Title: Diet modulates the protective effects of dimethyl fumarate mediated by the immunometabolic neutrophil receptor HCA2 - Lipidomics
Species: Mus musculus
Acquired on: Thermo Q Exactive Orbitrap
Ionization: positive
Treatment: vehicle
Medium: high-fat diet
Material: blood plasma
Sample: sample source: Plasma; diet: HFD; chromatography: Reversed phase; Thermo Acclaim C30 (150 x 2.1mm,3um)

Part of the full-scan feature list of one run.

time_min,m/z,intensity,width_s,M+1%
5.78,1184.436,2.6e5,28,-
5.78,823.567,2.5e5,11,-
5.78,842.591,2.4e5,52,50
5.78,1199.780,2.2e5,21,-
5.78,881.325,2.0e5,32,150
5.78,971.971,2.0e5,32,159
5.78,846.562,1.8e5,15,-
5.81,360.324,9.0e6,10,22
5.81,697.659,3.7e6,8,44
5.81,651.401,2.8e6,9,36
5.81,1128.735,5.4e5,9,59
5.81,844.558,5.0e5,45,55
5.81,866.320,3.6e5,49,61
5.81,904.096,3.5e5,26,65
5.81,1213.787,3.5e5,21,-
5.81,870.571,3.4e5,31,-
5.81,419.315,2.8e5,17,-
5.81,833.049,2.7e5,59,-
5.81,893.089,2.6e5,34,-
5.81,1184.772,2.4e5,28,-
5.81,899.339,2.3e5,44,71
5.81,1227.454,2.3e5,25,73
5.81,599.465,2.2e5,13,-
5.81,957.296,2.2e5,28,-
5.81,756.004,2.1e5,43,-
5.81,888.836,2.1e5,50,73
5.81,870.318,2.1e5,25,115
5.81,1169.425,2.0e5,25,120
5.81,457.961,1.8e5,72,-
5.86,606.450,3.4e6,14,37
5.86,321.315,2.0e6,8,25
5.86,673.529,1.7e6,12,39
5.86,772.549,7.6e5,26,41
5.86,628.432,6.8e5,13,41
5.86,695.511,6.0e5,10,43
5.86,855.314,4.6e5,45,76
5.86,926.359,4.3e5,33,-
5.86,844.307,3.9e5,47,77
5.86,303.304,3.9e5,8,-
5.86,649.661,3.8e5,8,-
5.86,822.043,3.6e5,45,113
5.86,877.326,3.4e5,44,60
5.86,312.326,2.8e5,8,-
5.86,942.619,2.6e5,25,97
5.86,1090.381,2.2e5,24,-
5.86,1154.749,2.2e5,29,121
5.86,1067.033,2.0e5,20,-
5.86,1090.713,2.0e5,37,99
5.86,1228.796,1.8e5,31,-
5.89,816.576,5.7e5,32,55
5.89,665.497,5.1e5,22,41
5.89,855.566,4.5e5,46,52
5.89,552.484,4.4e5,8,-
5.89,866.571,3.8e5,49,-
5.89,877.578,3.5e5,50,54
5.89,493.350,3.4e5,8,-
5.89,800.030,3.1e5,50,-
5.89,881.577,3.0e5,40,-
5.89,833.804,2.6e5,48,92
5.89,1060.695,2.4e5,38,153
5.89,1076.040,2.4e5,31,52
5.89,543.342,2.2e5,10,-
5.92,990.670,4.0e5,7,62
5.92,834.055,3.1e5,23,89
5.92,1140.409,2.0e5,34,-
5.92,859.312,1.8e5,35,70
5.95,602.416,2.2e6,12,33
5.95,811.538,4.2e5,46,51
5.95,855.817,3.0e5,47,117
5.95,914.092,1.8e5,10,-
5.98,833.300,4.1e5,48,59
5.98,1046.020,2.5e5,47,170
6.00,822.294,4.8e5,41,65
6.00,800.281,4.4e5,42,66
6.00,833.552,4.3e5,49,-
6.00,508.457,4.1e5,8,26
6.00,800.532,4.1e5,46,62
6.00,789.274,4.0e5,46,67
6.00,1031.345,3.8e5,49,142
6.00,789.023,2.7e5,55,137
6.00,1075.706,2.4e5,32,-
6.00,778.016,2.3e5,61,117
6.00,726.508,2.2e5,12,42
6.00,928.280,2.2e5,36,-
6.00,1062.036,1.8e5,31,48
6.03,811.288,4.5e5,45,72
6.03,778.268,3.1e5,49,75
6.06,632.466,4.0e5,14,41
6.06,756.506,2.1e5,49,-
6.08,1226.810,2.3e5,11,76
6.08,1231.764,2.3e5,9,84
6.11,1032.685,2.7e5,27,93
6.11,1047.697,2.3e5,21,31
6.13,780.555,7.4e5,12,49
6.13,1016.670,4.5e5,37,138
6.13,767.513,2.6e5,45,-
6.13,475.298,2.2e5,7,-
6.13,756.255,2.1e5,36,62
6.13,464.431,1.9e5,9,-
6.16,987.319,5.0e5,52,80
6.16,1032.014,4.8e5,38,52
6.16,767.261,3.1e5,45,47
6.16,1032.349,3.1e5,35,65
6.16,699.545,2.4e5,26,-
6.18,702.508,1.4e6,13,42
6.20,972.978,7.3e5,45,93
6.20,1001.994,4.6e5,57,156
6.20,724.491,1.9e5,13,44
6.23,987.654,7.8e5,39,93
6.23,776.580,6.1e5,13,41
6.26,661.529,7.6e5,12,41
6.26,989.332,2.7e5,21,-
6.26,683.511,2.4e5,12,41
6.28,774.566,1.1e6,21,48
6.28,806.573,2.3e5,20,50
6.30,957.969,5.4e5,41,145
6.30,972.644,5.4e5,54,94
6.30,958.973,4.0e5,39,-
6.30,988.996,3.9e5,23,-
6.36,428.389,8.7e5,9,28
6.36,446.400,5.8e5,9,31
6.36,725.560,5.8e5,14,49
6.36,973.984,3.3e5,31,110
6.38,958.632,6.6e5,86,57
6.40,928.618,4.5e5,47,144
6.40,913.943,4.1e5,47,127
6.40,1138.758,4.1e5,10,66
6.40,686.183,4.0e5,10,61
6.40,959.309,3.4e5,27,109
6.40,1159.687,3.3e5,8,75
6.40,1358.782,3.0e5,9,67
6.40,1143.713,2.5e5,8,81
6.43,713.521,2.2e5,10,40
6.43,930.296,2.2e5,28,94
6.46,691.540,7.5e5,10,40
6.46,943.293,4.7e5,52,162
6.46,959.982,2.5e5,23,-
6.46,655.492,2.1e5,17,40
6.49,856.514,3.5e5,9,48
6.49,899.267,3.0e5,44,163
6.49,929.958,3.0e5,28,34
6.49,626.217,2.7e5,8,50
6.49,753.528,2.3e5,22,-
6.49,687.545,2.3e5,21,43
6.49,870.250,2.1e5,42,-
6.51,576.467,6.1e5,9,33
6.51,620.431,4.0e5,11,39
6.51,598.449,2.3e5,11,-
6.54,884.591,2.4e5,47,147
6.58,592.471,6.5e5,16,35
6.63,594.450,2.2e6,13,32
6.63,616.432,4.7e5,13,39
6.63,567.439,2.8e5,13,44
6.63,597.489,2.2e5,14,54
6.65,717.556,1.9e6,10,48
6.65,447.345,1.0e6,23,31
6.65,739.538,6.1e5,9,44
6.68,620.493,2.2e5,10,34
6.73,469.329,1.3e6,9,31
6.73,566.455,1.2e6,13,33
6.73,1261.765,3.0e5,10,78
6.73,1283.747,1.8e5,10,67
6.75,728.523,1.3e6,17,41
6.75,878.571,4.0e5,15,62
6.80,832.513,7.5e5,12,50
6.80,647.504,2.2e5,15,47
6.80,854.495,2.1e5,12,78
6.86,807.221,1.9e5,23,-
6.88,824.579,1.0e6,38,-
6.88,430.377,8.6e5,11,19
6.88,802.595,7.9e5,14,46
6.88,512.467,5.8e5,13,35
6.88,817.642,5.1e5,12,44
6.88,806.887,3.3e5,14,15
6.88,900.558,2.8e5,11,50
6.88,573.488,1.8e5,13,39
6.93,697.525,7.6e6,13,45
6.93,469.365,2.6e6,11,34
6.93,429.372,1.7e6,11,-
6.93,915.741,1.2e6,11,58
6.93,765.513,9.8e5,11,40
6.93,623.503,5.0e5,27,51
6.93,901.488,2.7e5,11,55
6.93,657.532,2.3e5,11,44
6.93,969.475,2.2e5,11,50
6.95,772.548,2.8e6,15,46
6.95,868.508,3.2e5,23,41
6.95,638.451,2.8e5,13,45
6.95,784.585,2.3e5,43,53
6.95,979.674,2.1e5,18,90
6.95,713.498,1.9e5,11,39
6.99,778.537,1.0e7,18,49
6.99,800.519,1.4e6,20,50
6.99,794.530,6.2e5,17,47
6.99,777.869,3.5e5,20,-
6.99,777.200,3.2e5,23,71
6.99,791.876,3.0e5,21,149
7.01,1210.812,2.5e6,12,79
7.01,1215.766,1.7e6,9,74
7.01,1231.740,8.9e5,7,87
7.01,1252.835,2.7e5,9,-
7.05,608.464,2.6e6,12,33
7.05,1416.756,1.1e6,10,66
7.05,521.380,9.1e5,12,33
7.05,630.446,6.3e5,15,-
7.05,719.873,5.5e5,10,80
7.05,1484.745,4.6e5,10,65
7.05,903.495,4.2e5,10,41
7.05,748.548,3.8e5,18,-
7.05,516.425,2.8e5,10,-
7.05,1226.806,2.3e5,12,75
7.05,957.659,2.1e5,23,137
7.08,1372.793,8.4e6,10,80
7.08,876.550,8.1e6,11,54
7.08,1394.775,4.8e6,13,75
7.08,1389.820,3.1e6,13,76
7.08,678.506,2.6e6,15,40
7.08,599.502,1.5e6,13,45
7.08,700.488,5.2e5,15,-
7.08,822.564,4.6e5,44,59
7.08,892.524,4.4e5,11,54
7.08,881.514,4.1e5,13,66
7.08,1354.782,2.8e5,7,60
7.08,531.401,2.6e5,9,-
7.08,1012.524,2.2e5,14,-
7.11,826.534,5.3e6,20,52
7.11,705.552,3.4e6,11,46
7.11,798.563,2.2e6,19,48
7.11,944.537,1.2e6,11,51
7.11,727.535,1.0e6,11,-
7.11,494.565,8.1e5,12,37
7.11,701.494,6.2e5,14,34
7.11,801.580,5.2e5,21,-
7.11,1424.091,5.0e5,10,92
7.11,820.545,5.0e5,16,56
7.11,762.527,4.0e5,13,137
7.11,808.514,3.9e5,21,51
7.11,743.568,3.9e5,12,20
7.11,747.850,3.6e5,18,146
7.11,701.507,3.3e5,13,-
7.11,1070.147,3.1e5,9,-
7.11,913.624,2.2e5,14,72
7.11,843.511,1.8e5,16,-
7.15,791.527,2.3e6,16,38
7.15,874.555,1.7e6,14,46
7.15,896.536,7.8e5,12,37
7.15,739.513,7.4e5,14,49
7.15,894.522,6.9e5,23,45
7.15,927.502,6.4e5,16,49
7.15,859.515,6.3e5,15,46
7.15,664.467,4.7e5,14,65
7.15,683.547,4.7e5,14,40
7.15,781.497,4.0e5,13,48
7.15,1063.479,3.0e5,11,-
7.15,935.646,2.2e5,18,92
7.15,1068.540,1.9e5,13,-
7.19,704.521,5.0e6,20,40
7.19,726.503,1.1e6,17,42
7.19,1169.715,5.3e5,14,69
7.19,647.503,4.6e5,12,49
7.19,1430.832,4.0e5,11,109
7.19,995.489,3.3e5,30,80
7.19,719.568,3.2e5,13,40
7.19,863.553,2.2e5,15,-
7.19,1191.696,2.1e5,9,-
7.25,634.479,6.8e5,16,32
7.25,693.526,5.7e5,23,-
7.25,1153.719,4.4e5,9,-
7.25,597.486,3.0e5,11,-
7.25,1452.817,2.8e5,13,88
7.25,716.522,2.6e5,25,40
7.27,776.519,1.0e7,16,49
7.27,844.505,2.0e6,13,44
7.27,1105.694,6.5e5,10,51
7.27,694.524,4.6e5,10,-
7.27,1083.714,4.4e5,10,82
7.27,980.480,2.7e5,11,-
7.27,794.489,2.2e5,23,-
7.27,1090.745,2.2e5,16,132
7.30,733.174,4.4e5,16,127
7.30,792.492,4.3e5,10,-
7.30,850.591,3.6e5,28,-
7.30,803.660,3.2e5,18,-
7.30,796.583,2.6e5,10,59
7.30,936.607,2.4e5,10,69
7.30,913.502,1.8e5,17,-
7.34,718.498,6.4e5,16,82
7.34,812.520,6.3e5,11,-
7.34,829.678,3.0e5,21,-
7.34,1068.730,2.7e5,18,135
7.34,786.599,2.5e5,57,-
7.34,814.532,2.4e5,17,94
7.34,770.561,2.0e5,19,-
7.37,774.563,5.6e6,13,45
7.37,988.523,1.3e6,14,58
7.37,796.544,1.3e6,13,45
7.37,937.525,1.0e6,11,-
7.37,910.507,9.3e5,14,50
7.37,1056.512,6.9e5,14,57
7.37,1046.719,5.7e5,14,118
7.37,1607.080,4.9e5,17,-
7.37,1554.098,4.1e5,9,-
7.37,858.524,4.0e5,20,-
7.37,1556.057,3.9e5,13,-
7.37,703.823,3.6e5,20,158
7.37,590.480,2.8e5,9,-
7.37,762.505,2.5e5,17,-
7.37,914.596,1.9e5,12,96
7.42,920.536,6.6e6,14,64
7.42,630.445,3.9e6,14,38
7.42,1632.094,3.6e6,12,121
7.42,1682.109,2.7e6,9,100
7.42,868.523,2.5e6,14,66
7.42,1660.128,2.2e6,9,133
7.42,1242.320,6.6e5,20,126
7.42,853.051,5.9e5,9,-
7.42,1700.080,5.7e5,10,-
7.42,1267.830,5.5e5,9,-
7.42,1006.494,5.0e5,14,46
7.42,1409.991,4.6e5,16,101
7.42,817.052,3.9e5,10,-
7.42,1124.498,3.9e5,14,-
7.42,1074.484,3.8e5,9,-
7.42,888.619,3.1e5,9,-
7.42,698.432,2.6e5,14,-
7.45,727.573,3.4e6,19,44
7.45,1582.078,3.2e6,13,105
7.45,818.507,2.1e6,17,42
7.45,742.536,1.6e6,15,61
7.45,749.555,9.4e5,17,59
7.45,900.555,8.4e5,15,50
7.45,1217.315,7.2e5,9,166
7.45,777.588,6.5e5,12,60
7.45,803.034,5.9e5,10,-
7.45,888.492,5.6e5,10,-
7.45,677.558,5.5e5,15,-
7.45,445.366,5.5e5,26,34
7.45,1192.306,5.3e5,10,179
7.45,889.617,5.3e5,14,49
7.45,884.536,4.8e5,17,42
7.45,1167.298,4.6e5,15,188
7.45,839.598,4.3e5,12,66
7.45,760.200,3.8e5,12,-
7.45,934.552,3.6e5,11,70
7.45,1484.056,3.5e5,10,-
7.45,810.593,3.5e5,14,-
7.45,256.298,3.2e5,34,-
7.45,764.517,3.1e5,16,-
7.45,603.434,2.3e5,17,-
7.45,958.624,2.2e5,17,-
7.49,870.521,5.8e6,19,47
7.49,429.371,5.1e6,15,33
7.49,820.506,4.2e6,13,36
7.49,623.502,2.9e6,13,47
7.49,1510.078,1.8e6,18,90
7.49,1532.061,1.7e6,13,103
7.49,768.493,1.6e6,13,-
7.49,848.573,7.7e5,17,-
7.49,780.612,7.4e5,12,-
7.49,938.507,7.3e5,17,-
7.49,887.511,7.0e5,29,-
7.49,1482.042,6.9e5,13,-
7.49,860.490,6.5e5,12,52
7.49,828.044,4.5e5,12,-
7.49,689.148,3.7e5,17,133
7.49,1360.991,3.4e5,10,-
7.49,743.461,3.3e5,14,-
7.49,793.476,1.9e5,12,-
7.54,1474.838,1.8e6,10,71
7.54,1491.865,1.3e6,10,-
7.54,1497.823,8.6e5,10,-
7.54,839.552,4.1e5,10,-
7.54,738.645,3.9e5,10,-
7.54,573.486,2.8e5,19,-
7.58,1486.078,1.6e6,12,65
7.58,914.508,1.1e6,18,-
7.58,1024.705,6.1e5,18,131
7.62,846.521,8.2e6,21,62
7.62,1534.077,7.3e6,18,85
7.62,792.551,5.3e6,15,46
7.62,721.584,4.9e6,15,43
7.62,1558.078,4.3e6,12,99
7.62,1608.092,3.8e6,15,149
7.62,794.508,2.5e6,21,57
7.62,880.580,2.3e6,15,50
7.62,1193.313,1.5e6,15,120
7.62,1168.303,8.9e5,15,123
7.62,1156.304,8.0e5,15,-
7.67,1512.095,8.3e6,15,84
7.67,806.504,6.5e6,18,-
7.67,803.602,5.4e6,12,41
7.67,756.480,4.0e6,21,45
7.67,1181.314,3.1e6,15,141
7.67,1495.117,2.9e6,12,-
7.67,756.495,2.8e6,15,44
7.67,1517.100,1.7e6,12,141
7.67,1597.099,1.7e6,18,-
7.67,756.460,1.5e6,15,-
7.67,804.042,1.5e6,15,-
7.67,1218.819,1.3e6,15,107
